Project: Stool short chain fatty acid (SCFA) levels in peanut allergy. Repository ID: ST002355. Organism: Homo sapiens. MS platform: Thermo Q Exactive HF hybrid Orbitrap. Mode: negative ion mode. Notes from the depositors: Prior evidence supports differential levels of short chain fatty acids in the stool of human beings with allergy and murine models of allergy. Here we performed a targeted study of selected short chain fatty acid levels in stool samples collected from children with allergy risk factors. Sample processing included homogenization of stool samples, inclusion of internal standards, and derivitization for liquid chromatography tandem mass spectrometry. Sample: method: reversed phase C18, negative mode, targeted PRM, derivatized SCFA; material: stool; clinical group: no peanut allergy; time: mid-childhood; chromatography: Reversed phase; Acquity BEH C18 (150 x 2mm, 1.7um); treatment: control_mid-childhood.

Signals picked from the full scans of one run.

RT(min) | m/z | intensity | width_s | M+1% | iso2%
9.27 | 174.9133 | 1.7e4 | 5 | - | -
9.27 | 358.1469 | 2.5e4 | 2 | - | -
9.27 | 297.1163 | 2.2e4 | 2 | - | -
9.27 | 456.0748 | 2.2e4 | 4 | - | -
9.27 | 222.8852 | 2.0e4 | 3 | - | -
9.27 | 322.9135 | 1.8e4 | 4 | - | -
9.27 | 185.0057 | 1.5e4 | 3 | - | -
9.27 | 257.1026 | 1.4e4 | 12 | - | -
9.28 | 241.1351 | 2.3e4 | 3 | - | -
9.28 | 317.0885 | 1.8e4 | 1 | - | -
9.28 | 187.9335 | 1.7e4 | 12 | - | -
9.28 | 482.2717 | 1.3e4 | 2 | - | -
9.28 | 224.9207 | 1.3e4 | 3 | - | -
9.29 | 421.8831 | 2.6e4 | 14 | - | -
9.29 | 209.0845 | 1.2e4 | 2 | - | -
9.29 | 324.8819 | 1.2e4 | 12 | - | -
9.29 | 156.8943 | 2.1e4 | 2 | - | -
9.29 | 152.0341 | 1.3e4 | 9 | - | -
9.29 | 165.0546 | 1.1e4 | 13 | - | -
9.29 | 342.9471 | 9.5e3 | 11 | - | -
9.30 | 226.9173 | 2.3e4 | 3 | - | -
9.30 | 341.1600 | 1.9e4 | 2 | - | -
9.30 | 339.1267 | 1.9e4 | 6 | - | -
9.30 | 208.9337 | 1.7e4 | 12 | - | -
9.30 | 244.0877 | 1.5e4 | 2 | - | -
9.30 | 189.0759 | 1.2e4 | 2 | - | -
9.30 | 360.8575 | 9.1e3 | 10 | - | -
9.30 | 239.1283 | 7.7e3 | 9 | - | -
9.30 | 286.9079 | 7.4e3 | 1 | - | -
9.30 | 331.9320 | 1.9e4 | 13 | - | -
9.30 | 420.8408 | 1.2e4 | 11 | - | -
9.30 | 353.1424 | 1.1e4 | 12 | - | -
9.30 | 430.9278 | 7.8e3 | 10 | - | -
9.30 | 266.9942 | 6.3e3 | 6 | - | -
9.31 | 241.8915 | 2.4e4 | 12 | - | -
9.31 | 168.0291 | 1.4e4 | 12 | - | -
9.31 | 469.9124 | 1.1e4 | 12 | - | -
9.31 | 325.8617 | 1.0e4 | 10 | - | -
9.31 | 176.8162 | 9.2e3 | 3 | - | -
9.31 | 232.9313 | 9.1e3 | 11 | - | -
9.31 | 254.7487 | 8.0e3 | 1 | - | -
9.31 | 152.9242 | 6.2e3 | 2 | - | -
9.31 | 299.9187 | 2.4e4 | 85 | - | -
9.31 | 180.9290 | 9.5e3 | 12 | - | -
9.31 | 369.1737 | 7.2e3 | 9 | - | -
9.31 | 209.9346 | 6.5e3 | 3 | - | -
9.32 | 304.0911 | 2.6e4 | 3 | - | -
9.32 | 361.1289 | 1.4e4 | 3 | - | -
9.32 | 344.1250 | 1.1e4 | 9 | - | -
9.32 | 273.9180 | 1.1e4 | 11 | - | -
9.32 | 381.0261 | 9.3e3 | 2 | - | -
9.32 | 213.1125 | 8.5e3 | 4 | - | -
9.32 | 250.1443 | 7.5e3 | 10 | - | -
9.32 | 185.0809 | 7.5e3 | 11 | - | -
9.32 | 430.8601 | 7.2e3 | 6 | - | -
9.32 | 282.1091 | 2.5e4 | 4 | - | -
9.32 | 261.8505 | 1.8e4 | 12 | - | -
9.32 | 174.9144 | 1.4e4 | 3 | - | -
9.32 | 329.1426 | 1.2e4 | 12 | - | -
9.32 | 449.0137 | 1.1e4 | 3 | - | -
9.32 | 332.9944 | 2.1e4 | 4 | - | -
9.32 | 334.9921 | 1.8e4 | 3 | - | -
9.32 | 383.1108 | 1.5e4 | 4 | - | -
9.32 | 361.2018 | 1.4e4 | 3 | - | -
9.32 | 208.0607 | 1.3e4 | 11 | - | -
9.32 | 334.0807 | 8.2e3 | 3 | - | -
9.32 | 162.0185 | 7.2e3 | 5 | - | -
9.32 | 245.1026 | 6.5e3 | 8 | - | -
9.32 | 411.8932 | 6.4e3 | 2 | - | -
9.32 | 392.8693 | 6.4e3 | 9 | - | -
9.33 | 266.9235 | 2.8e4 | 61 | - | -
9.33 | 273.1705 | 1.8e4 | 4 | - | -
9.33 | 243.1233 | 9.4e3 | 11 | - | -
9.33 | 388.8908 | 9.3e3 | 10 | - | -
9.33 | 398.8861 | 8.0e3 | 10 | - | -
9.33 | 154.9950 | 6.1e3 | 6 | - | -
9.34 | 314.1683 | 7.7e3 | 8 | - | -
9.34 | 275.9057 | 6.7e3 | 3 | - | -
9.34 | 433.8704 | 2.0e4 | 13 | - | -
9.34 | 297.9003 | 1.2e4 | 12 | - | -
9.34 | 245.0924 | 7.4e3 | 5 | - | -
9.34 | 265.0303 | 7.0e3 | 6 | - | -
9.34 | 247.8896 | 6.2e3 | 2 | - | -
9.34 | 411.8543 | 6.1e3 | 3 | - | -
9.34 | 271.1548 | 1.6e4 | 4 | - | -
9.34 | 301.9179 | 1.2e4 | 12 | - | -
9.34 | 284.9243 | 9.6e3 | 10 | - | -
9.34 | 294.9845 | 7.9e3 | 11 | - | -
9.34 | 191.0705 | 7.1e3 | 2 | - | -
9.34 | 187.8726 | 7.1e3 | 9 | - | -
9.34 | 437.8480 | 7.0e3 | 5 | - | -
9.34 | 200.9972 | 6.6e3 | 2 | - | -
9.34 | 402.8983 | 6.6e3 | 5 | - | -
9.35 | 309.8792 | 1.4e4 | 12 | - | -
9.35 | 286.9078 | 7.6e3 | 8 | - | -
9.35 | 162.8923 | 6.8e3 | 10 | - | -
9.35 | 319.8886 | 6.3e3 | 3 | - | -
9.35 | 320.8904 | 2.0e4 | 75 | - | -
9.35 | 366.8744 | 8.2e3 | 8 | - | -
9.35 | 322.9039 | 8.0e3 | 10 | - | -
9.35 | 159.9807 | 7.4e3 | 10 | - | -
9.35 | 249.9341 | 7.2e3 | 3 | - | -
9.35 | 313.1749 | 6.4e3 | 3 | - | -
9.35 | 183.9136 | 6.4e3 | 3 | - | -
9.35 | 254.9052 | 6.2e3 | 5 | - | -
9.36 | 265.8895 | 1.8e4 | 12 | - | -
9.36 | 291.8833 | 1.1e4 | 10 | - | -
9.36 | 288.9142 | 6.8e3 | 4 | - | -
9.36 | 265.9101 | 6.4e3 | 3 | - | -
9.36 | 168.9191 | 7.9e3 | 8 | - | -
9.36 | 342.1457 | 7.6e3 | 7 | - | -
9.37 | 217.9274 | 1.6e4 | 3 | - | -
9.37 | 287.1497 | 7.0e3 | 4 | - | -
9.37 | 214.1068 | 6.9e3 | 2 | - | -
9.37 | 215.0666 | 6.1e3 | 4 | - | -
9.37 | 215.9294 | 1.8e4 | 3 | - | -
9.38 | 209.8330 | 1.2e4 | 10 | - | -
9.38 | 383.1426 | 7.6e3 | 10 | - | -
9.38 | 247.8896 | 6.4e3 | 5 | - | -
9.39 | 371.1893 | 9.6e3 | 7 | - | -
9.39 | 150.9457 | 9.4e3 | 12 | - | -
9.39 | 310.8617 | 9.2e3 | 11 | - | -
9.39 | 248.9181 | 1.8e4 | 13 | - | -
9.39 | 182.8990 | 1.4e4 | 12 | - | -
9.39 | 428.9776 | 8.5e3 | 2 | - | -
9.39 | 363.8690 | 7.4e3 | 10 | - | -
9.39 | 328.1302 | 7.3e3 | 4 | - | -
9.39 | 234.1575 | 6.8e3 | 3 | - | -
9.39 | 399.9194 | 6.7e3 | 8 | - | -
9.39 | 337.8886 | 6.1e3 | 6 | - | -
9.40 | 435.0433 | 1.9e4 | 3 | - | -
9.40 | 199.8987 | 1.4e4 | 9 | - | -
9.40 | 477.0102 | 1.3e4 | 3 | - | -
9.40 | 252.9961 | 1.2e4 | 11 | - | -
9.40 | 429.0560 | 9.8e3 | 2 | - | -
9.40 | 215.0918 | 9.6e3 | 12 | - | -
9.40 | 305.9173 | 9.0e3 | 10 | - | -
9.40 | 345.9013 | 7.7e3 | 10 | - | -
9.40 | 168.9479 | 6.9e3 | 4 | - | -
9.40 | 181.9366 | 6.7e3 | 6 | - | -
9.40 | 467.0539 | 1.7e4 | 3 | - | -
9.40 | 449.0150 | 1.7e4 | 3 | - | -
9.40 | 476.0015 | 1.2e4 | 3 | - | -
9.40 | 343.8666 | 1.2e4 | 12 | - | -
9.40 | 389.0380 | 1.0e4 | 2 | - | -
9.40 | 493.1487 | 9.3e3 | 4 | - | -
9.40 | 411.1456 | 9.0e3 | 11 | - | -
9.40 | 252.8829 | 7.6e3 | 2 | - | -
9.40 | 449.1224 | 7.1e3 | 3 | - | -
9.40 | 310.1560 | 6.2e3 | 6 | - | -
9.40 | 247.9231 | 1.3e4 | 12 | - | -
9.40 | 461.0372 | 1.1e4 | 3 | - | -
9.40 | 190.9036 | 9.3e3 | 9 | - | -
9.40 | 209.9182 | 8.5e3 | 11 | - | -
9.40 | 199.0967 | 8.5e3 | 12 | - | -
9.40 | 395.0717 | 8.4e3 | 2 | - | -
9.40 | 177.9045 | 6.3e3 | 5 | - | -
9.40 | 274.9599 | 6.2e3 | 2 | - | -
9.41 | 262.9113 | 2.6e4 | 13 | - | -
9.41 | 290.8730 | 1.3e4 | 13 | - | -
9.41 | 316.9056 | 7.8e3 | 7 | - | -
9.41 | 235.8613 | 7.3e3 | 11 | - | -
9.41 | 285.1704 | 6.8e3 | 4 | - | -
9.41 | 359.1799 | 6.4e3 | 3 | - | -
9.42 | 349.9370 | 2.4e4 | 12 | - | -
9.42 | 430.8598 | 8.8e3 | 4 | - | -
9.42 | 265.1475 | 1.4e4 | 13 | - | -
9.42 | 322.8864 | 1.3e4 | 13 | - | -
9.42 | 293.8845 | 1.3e4 | 12 | - | -
9.42 | 288.9530 | 9.9e3 | 11 | - | -
9.42 | 292.9085 | 9.9e3 | 11 | - | -
9.42 | 261.8920 | 8.0e3 | 9 | - | -
9.42 | 357.1011 | 7.7e3 | 2 | - | -
9.42 | 369.1268 | 7.5e3 | 7 | - | -
9.42 | 239.9345 | 7.2e3 | 8 | - | -
9.43 | 167.8356 | 7.6e3 | 7 | - | -
9.43 | 397.2049 | 1.1e4 | 5 | - | -
9.43 | 405.1893 | 6.9e3 | 2 | - | -
9.43 | 162.0185 | 6.3e3 | 4 | - | -
9.44 | 337.2017 | 1.7e4 | 4 | - | -
9.44 | 345.1704 | 1.2e4 | 3 | - | -
9.44 | 257.8187 | 1.1e4 | 11 | - | -
9.44 | 255.8216 | 1.1e4 | 10 | - | -
9.44 | 383.2072 | 2.2e4 | 4 | - | -
9.44 | 165.8933 | 9.4e3 | 10 | - | -
9.44 | 463.0772 | 9.1e3 | 2 | - | -
9.44 | 459.1268 | 8.3e3 | 3 | - | -
9.45 | 265.8505 | 1.6e4 | 13 | - | -
9.45 | 490.0960 | 1.4e4 | 3 | - | -
9.45 | 160.9343 | 1.3e4 | 11 | - | -
9.45 | 495.0879 | 1.0e4 | 3 | - | -
9.45 | 163.8962 | 2.6e4 | 12 | - | -
9.45 | 396.8906 | 1.9e4 | 13 | - | -
9.45 | 174.9151 | 1.2e4 | 2 | - | -
9.45 | 321.9034 | 1.0e4 | 11 | - | -
9.45 | 224.8824 | 9.2e3 | 11 | - | -
9.45 | 180.9301 | 8.6e3 | 3 | - | -
9.45 | 221.9021 | 8.1e3 | 10 | - | -
9.46 | 439.1403 | 2.4e4 | 5 | - | -
9.46 | 154.9175 | 1.5e4 | 12 | - | -
9.46 | 227.1282 | 1.4e4 | 3 | - | -
9.46 | 385.8794 | 9.7e3 | 11 | - | -
9.46 | 451.1134 | 8.6e3 | 2 | - | -
9.46 | 209.9346 | 8.2e3 | 7 | - | -
9.46 | 391.8964 | 1.3e4 | 12 | - | -
9.46 | 267.8476 | 1.2e4 | 12 | - | -
9.46 | 190.9463 | 1.1e4 | 12 | - | -
9.47 | 394.1747 | 1.1e4 | 11 | - | -
9.47 | 464.8780 | 9.7e3 | 11 | - | -
9.47 | 213.1125 | 6.8e3 | 3 | - | -
9.48 | 235.9439 | 1.9e4 | 13 | - | -
9.48 | 173.1172 | 2.6e4 | 10 | - | -
9.48 | 354.1188 | 2.4e4 | 2 | - | -
9.48 | 250.9642 | 1.9e4 | 3 | - | -
9.48 | 332.9216 | 1.7e4 | 3 | - | -
9.48 | 340.2028 | 1.5e4 | 13 | - | -
9.48 | 210.9364 | 1.5e4 | 3 | - | -
9.48 | 358.1408 | 1.4e4 | 12 | - | -
9.48 | 172.0969 | 1.3e4 | 13 | - | -
9.48 | 213.0220 | 1.3e4 | 12 | - | -
9.48 | 294.8847 | 1.2e4 | 12 | - | -
9.48 | 344.1614 | 1.2e4 | 11 | - | -
9.49 | 296.8899 | 2.7e4 | 14 | - | -
9.49 | 230.8994 | 2.4e4 | 13 | - | -
9.49 | 181.9461 | 1.9e4 | 3 | - | -
9.49 | 327.0436 | 1.4e4 | 2 | - | -
9.50 | 303.1156 | 2.7e4 | 5 | - | -
9.50 | 208.0719 | 2.5e4 | 5 | - | -
9.50 | 228.9630 | 2.5e4 | 4 | - | -
9.50 | 321.0466 | 2.0e4 | 5 | - | -
9.50 | 327.1797 | 2.5e4 | 20 | - | -
9.50 | 382.0494 | 2.2e4 | 2 | - | -
9.50 | 450.0367 | 1.6e4 | 3 | - | -
9.51 | 196.1162 | 2.6e4 | 5 | - | -
9.51 | 371.2010 | 2.5e4 | 4 | - | -
9.51 | 174.9963 | 1.9e4 | 14 | - | -
9.51 | 355.1115 | 1.9e4 | 4 | - | -
9.51 | 174.9138 | 1.9e4 | 14 | - | -
9.52 | 277.0141 | 2.4e4 | 4 | - | -
9.52 | 376.0130 | 2.4e4 | 4 | - | -
9.52 | 239.6318 | 2.1e4 | 3 | - | -
9.52 | 339.0474 | 2.7e4 | 4 | - | -
9.52 | 401.9250 | 2.5e4 | 8 | - | -
9.52 | 335.8906 | 2.2e4 | 27 | - | -
9.52 | 208.9319 | 2.2e4 | 5 | - | -
9.53 | 152.0453 | 2.6e4 | 4 | - | -
9.53 | 339.0185 | 2.4e4 | 4 | - | -
9.53 | 333.0151 | 2.2e4 | 4 | - | -
9.53 | 405.0598 | 1.6e4 | 2 | - | -
9.54 | 319.0485 | 2.7e4 | 6 | - | -
9.54 | 304.0909 | 2.4e4 | 2 | - | -
9.54 | 343.8667 | 1.9e4 | 6 | - | -
9.54 | 224.5474 | 1.5e4 | 2 | - | -
9.55 | 257.1391 | 2.7e4 | 1 | - | -
9.55 | 253.1442 | 2.2e4 | 2 | - | -
9.55 | 326.9036 | 1.6e4 | 4 | - | -
9.55 | 154.9175 | 1.3e4 | 22 | - | -
9.55 | 170.9844 | 1.2e4 | 15 | - | -
9.56 | 439.1403 | 1.1e4 | 6 | - | -
9.56 | 187.1330 | 9.8e3 | 11 | - | -
9.56 | 430.8600 | 1.2e4 | 21 | - | -
9.56 | 224.8823 | 1.1e4 | 11 | - | -
9.56 | 178.8143 | 9.5e3 | 9 | - | -
9.56 | 314.9236 | 8.0e3 | 5 | - | -
9.57 | 210.9363 | 1.1e4 | 35 | - | -
9.57 | 392.8691 | 9.5e3 | 3 | - | -
9.57 | 265.0303 | 8.2e3 | 4 | - | -
9.57 | 203.0555 | 7.6e3 | 7 | - | -
9.57 | 200.1284 | 6.7e3 | 2 | - | -
9.58 | 393.8933 | 7.4e3 | 6 | - | -
9.58 | 344.1251 | 6.7e3 | 2 | - | -
9.58 | 366.8743 | 6.7e3 | 1 | - | -
9.58 | 356.1251 | 7.6e3 | 3 | - | -
9.58 | 362.9020 | 6.3e3 | 2 | - | -
9.59 | 174.9141 | 1.6e4 | 5 | - | -
9.59 | 168.0291 | 8.2e3 | 18 | - | -
9.59 | 242.1756 | 7.7e3 | 3 | - | -
9.59 | 182.9876 | 7.4e3 | 3 | - | -
9.59 | 342.9471 | 7.4e3 | 21 | - | -
9.59 | 218.9336 | 8.0e3 | 30 | - | -
9.59 | 174.0010 | 7.2e3 | 4 | - | -
9.59 | 316.9056 | 6.5e3 | 4 | - | -
9.59 | 373.1492 | 6.4e3 | 3 | - | -
9.59 | 315.1438 | 6.3e3 | 2 | - | -
9.60 | 308.1560 | 1.4e4 | 8 | - | -
9.60 | 241.8819 | 1.2e4 | 13 | - | -
9.60 | 319.8887 | 7.1e3 | 5 | - | -
9.60 | 373.9046 | 6.9e3 | 4 | - | -
9.60 | 252.9961 | 1.2e4 | 22 | - | -
9.60 | 363.1246 | 8.7e3 | 8 | - | -
9.60 | 369.9052 | 6.9e3 | 5 | - | -
9.61 | 229.9004 | 7.5e3 | 2 | - | -
9.61 | 197.1538 | 1.6e4 | 10 | - | -
9.61 | 323.1496 | 1.2e4 | 4 | - | -
9.61 | 385.1324 | 9.8e3 | 8 | - | -
9.61 | 271.1548 | 8.7e3 | 6 | - | -
9.61 | 444.8907 | 8.8e3 | 5 | - | -
9.61 | 320.8704 | 6.1e3 | 6 | - | -
9.62 | 345.1550 | 1.9e4 | 5 | - | -
9.62 | 218.9696 | 6.5e3 | 12 | - | -
9.62 | 381.0876 | 8.1e3 | 2 | - | -
9.62 | 254.9205 | 6.3e3 | 3 | - | -
9.63 | 290.9029 | 6.5e3 | 11 | - | -
9.63 | 243.1595 | 6.3e3 | 2 | - | -
9.63 | 297.0598 | 1.7e4 | 1 | - | -
9.63 | 269.1392 | 9.8e3 | 8 | - | -
9.63 | 328.8940 | 7.2e3 | 9 | - | -
9.63 | 259.1910 | 6.8e3 | 3 | - | -
9.64 | 318.0615 | 8.4e3 | 4 | - | -
9.64 | 171.9796 | 8.3e3 | 3 | - | -
9.64 | 285.1340 | 6.6e3 | 2 | - | -
9.64 | 307.1161 | 7.3e3 | 5 | - | -
9.64 | 388.8781 | 7.2e3 | 3 | - | -
9.64 | 400.9088 | 6.9e3 | 25 | - | -
9.64 | 313.1749 | 6.6e3 | 5 | - | -
9.65 | 423.1457 | 1.2e4 | 9 | - | -
9.65 | 195.0402 | 7.0e3 | 7 | - | -
9.65 | 274.8853 | 7.0e3 | 6 | - | -
9.65 | 311.0956 | 6.1e3 | 2 | - | -
9.66 | 206.0563 | 8.1e3 | 3 | - | -
9.66 | 174.9136 | 1.2e4 | 3 | - | -
9.66 | 321.9034 | 1.0e4 | 42 | - | -
9.66 | 355.1946 | 6.8e3 | 14 | - | -
9.66 | 197.9223 | 6.4e3 | 4 | - | -
9.67 | 357.1544 | 6.8e3 | 6 | - | -
9.67 | 316.9056 | 6.8e3 | 3 | - | -
9.67 | 242.1756 | 6.1e3 | 4 | - | -
9.67 | 277.1837 | 2.3e4 | 56 | - | -
9.67 | 297.0589 | 1.8e4 | 2 | - | -
9.67 | 174.9963 | 1.6e4 | 21 | - | -
9.67 | 325.1657 | 1.2e4 | 10 | - | -
9.67 | 169.8326 | 9.2e3 | 18 | - | -
9.67 | 365.8885 | 7.7e3 | 7 | - | -
9.67 | 200.1284 | 6.8e3 | 7 | - | -
9.68 | 268.1916 | 1.2e4 | 3 | - | -
9.68 | 341.1600 | 8.8e3 | 20 | - | -
9.68 | 342.1821 | 6.2e3 | 3 | - | -
9.68 | 309.0991 | 1.6e4 | 2 | - | -
9.68 | 381.0876 | 9.4e3 | 3 | - | -
9.68 | 187.8726 | 6.7e3 | 4 | - | -
9.68 | 170.8321 | 6.4e3 | 7 | - | -
9.69 | 476.1085 | 1.5e4 | 3 | - | -
9.69 | 336.1562 | 1.0e4 | 7 | - | -
9.69 | 387.1481 | 6.1e3 | 3 | - | -
9.69 | 273.1341 | 6.5e3 | 4 | - | -
9.70 | 315.0731 | 1.8e4 | 3 | - | -
9.70 | 263.8891 | 6.5e3 | 5 | - | -
9.70 | 181.0860 | 1.8e4 | 11 | - | -
9.70 | 445.0833 | 7.1e3 | 4 | - | -
9.70 | 180.9287 | 7.0e3 | 6 | - | -
9.70 | 432.8647 | 6.9e3 | 9 | - | -
9.70 | 359.1704 | 6.8e3 | 3 | - | -
9.70 | 336.8555 | 6.7e3 | 14 | - | -
9.70 | 326.1509 | 6.3e3 | 3 | - | -
9.70 | 399.1784 | 6.3e3 | 2 | - | -
9.71 | 350.9233 | 6.2e3 | 1 | - | -
9.71 | 165.9295 | 7.1e3 | 3 | - | -
9.71 | 352.9117 | 6.2e3 | 6 | - | -
9.71 | 200.9972 | 6.1e3 | 10 | - | -
9.72 | 248.9090 | 1.2e4 | 24 | - | -
9.72 | 402.1462 | 8.8e3 | 1 | - | -
9.72 | 292.9866 | 7.2e3 | 7 | - | -
9.72 | 320.8704 | 6.2e3 | 3 | - | -
9.72 | 288.9142 | 6.5e3 | 5 | - | -
9.72 | 274.9599 | 6.5e3 | 4 | - | -
9.72 | 209.0117 | 7.1e3 | 8 | - | -
9.73 | 325.9006 | 7.8e3 | 24 | - | -
9.73 | 317.1389 | 6.5e3 | 4 | - | -
9.73 | 362.9021 | 6.1e3 | 4 | - | -
9.73 | 273.9180 | 9.6e3 | 16 | - | -
9.73 | 277.9060 | 7.0e3 | 3 | - | -
9.74 | 431.2281 | 9.5e3 | 3 | - | -
9.74 | 311.0956 | 8.9e3 | 5 | - | -
9.74 | 215.0666 | 6.9e3 | 5 | - | -
9.74 | 459.8837 | 6.3e3 | 5 | - | -
9.74 | 243.9556 | 6.1e3 | 5 | - | -
9.75 | 180.9297 | 6.9e3 | 5 | - | -
9.75 | 255.0366 | 2.6e4 | 3 | - | -
9.75 | 182.9876 | 6.4e3 | 10 | - | -
9.75 | 162.0185 | 6.1e3 | 2 | - | -
9.76 | 227.1282 | 1.8e4 | 7 | - | -
9.76 | 411.1455 | 1.5e4 | 4 | - | -
9.76 | 297.1167 | 1.0e4 | 16 | - | -
9.76 | 244.8876 | 6.2e3 | 3 | - | -
9.76 | 371.1892 | 2.1e4 | 9 | - | -
9.76 | 244.9848 | 6.7e3 | 24 | - | -
9.77 | 190.9464 | 1.1e4 | 26 | - | -
9.77 | 181.0155 | 9.7e3 | 20 | - | -
9.77 | 450.2241 | 8.8e3 | 2 | - | -
9.77 | 316.9056 | 6.6e3 | 4 | - | -
9.77 | 328.8939 | 6.2e3 | 3 | - | -
9.77 | 441.1262 | 6.1e3 | 7 | - | -
9.77 | 285.1703 | 1.2e4 | 5 | - | -
9.77 | 385.1218 | 8.2e3 | 2 | - | -
9.77 | 313.1749 | 6.8e3 | 2 | - | -
9.77 | 239.9345 | 6.1e3 | 8 | - | -
9.78 | 150.9816 | 1.1e4 | 43 | - | -
9.78 | 285.0473 | 1.1e4 | 2 | - | -
9.78 | 366.8743 | 8.4e3 | 19 | - | -
9.78 | 214.1068 | 6.8e3 | 4 | - | -
